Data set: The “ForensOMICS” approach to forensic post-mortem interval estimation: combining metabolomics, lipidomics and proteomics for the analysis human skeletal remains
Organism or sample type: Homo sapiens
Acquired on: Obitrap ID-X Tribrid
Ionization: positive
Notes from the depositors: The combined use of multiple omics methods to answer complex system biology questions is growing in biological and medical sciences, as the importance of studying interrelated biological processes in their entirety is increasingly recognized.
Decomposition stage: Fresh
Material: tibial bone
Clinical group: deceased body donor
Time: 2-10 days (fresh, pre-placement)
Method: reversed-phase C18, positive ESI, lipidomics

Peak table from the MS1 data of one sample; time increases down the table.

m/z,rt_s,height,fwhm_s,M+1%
724.571,430,4.3e5,7,-
924.710,430,3.8e5,7,-
839.678,430,3.8e5,10,-
880.685,430,3.6e5,7,-
772.583,430,3.5e5,5,-
933.720,430,3.5e5,9,-
810.601,430,3.1e5,6,-
928.743,430,3.1e5,6,-
819.280,430,3.1e5,5,-
1038.816,431,1.5e6,8,70
979.763,431,1.3e6,10,-
1008.804,431,9.1e5,14,-
810.644,431,5.2e5,13,79
1000.799,431,4.8e5,9,-
1020.768,431,3.7e5,8,-
781.637,431,3.7e5,21,-
622.440,431,4.1e5,12,-
957.701,431,3.4e5,3,-
966.724,432,3.2e5,6,-
628.551,432,1.7e6,7,-
1040.829,432,1.2e6,9,-
913.673,432,1.0e6,6,45
780.634,432,8.7e5,22,-
894.735,432,8.1e5,11,-
893.725,432,7.3e5,16,-
808.628,432,6.4e5,7,49
1014.801,432,5.4e5,11,-
864.691,432,5.4e5,12,-
1043.771,432,5.1e5,10,78
1030.790,432,4.2e5,12,-
1018.755,432,4.2e5,11,-
1010.753,432,4.2e5,11,-
984.803,432,3.8e5,12,-
1017.755,432,3.3e5,7,-
841.694,432,3.3e5,12,-
713.009,432,3.3e5,25,-
1016.811,432,3.1e5,34,-
654.566,433,1.6e6,10,-
897.678,433,3.8e5,18,-
837.700,433,3.6e5,6,-
1185.846,433,3.2e5,5,-
583.410,433,3.1e5,20,-
1006.790,433,1.5e6,15,61
939.688,433,1.5e6,11,54
861.668,433,1.4e6,6,70
992.743,433,1.3e6,27,-
1066.848,433,1.1e6,7,70
878.639,433,5.5e5,7,-
852.653,433,5.0e5,6,76
923.636,433,4.2e5,5,-
717.520,433,4.1e5,7,-
1009.741,433,4.0e5,24,-
983.715,433,3.3e5,19,-
790.588,434,1.6e6,26,-
756.032,434,1.4e6,46,-
892.722,434,1.2e6,22,-
466.410,434,8.3e5,42,-
834.682,434,8.2e5,14,-
1041.834,434,8.1e5,6,-
876.659,434,7.2e5,26,-
858.603,434,6.3e5,5,-
994.823,434,4.7e5,6,-
660.520,434,4.2e5,16,-
922.670,434,3.9e5,20,-
985.730,434,3.5e5,3,-
941.703,435,1.0e6,12,-
524.709,435,3.9e5,14,-
946.152,435,3.3e5,24,-
548.728,436,7.4e5,11,-
636.446,436,4.8e5,23,-
684.608,436,3.9e5,10,-
554.059,436,3.6e5,7,-
607.764,436,3.5e5,14,-
766.618,436,3.1e5,7,-
660.556,436,1.1e6,6,47
655.570,436,6.8e5,10,-
519.377,436,5.3e5,16,-
834.219,436,3.8e5,9,74
651.121,436,3.8e5,7,-
629.503,436,3.5e5,16,-
757.035,436,3.5e5,19,-
865.596,437,4.1e5,27,-
814.675,437,3.9e5,12,-
612.427,437,3.6e5,32,-
942.705,437,3.6e5,10,-
690.997,437,3.3e5,11,-
798.681,438,3.2e5,11,-
719.606,439,2.0e6,6,41
744.588,439,1.6e6,7,41
601.941,439,1.3e6,23,-
683.601,439,1.1e6,10,-
557.915,439,1.0e6,45,36
690.495,439,9.9e5,14,-
422.384,439,9.6e5,26,-
408.369,439,8.3e5,19,-
592.754,439,8.3e5,6,-
578.078,439,8.1e5,11,-
749.038,439,6.6e5,8,-
554.514,439,6.1e5,5,35
568.401,439,6.0e5,7,-
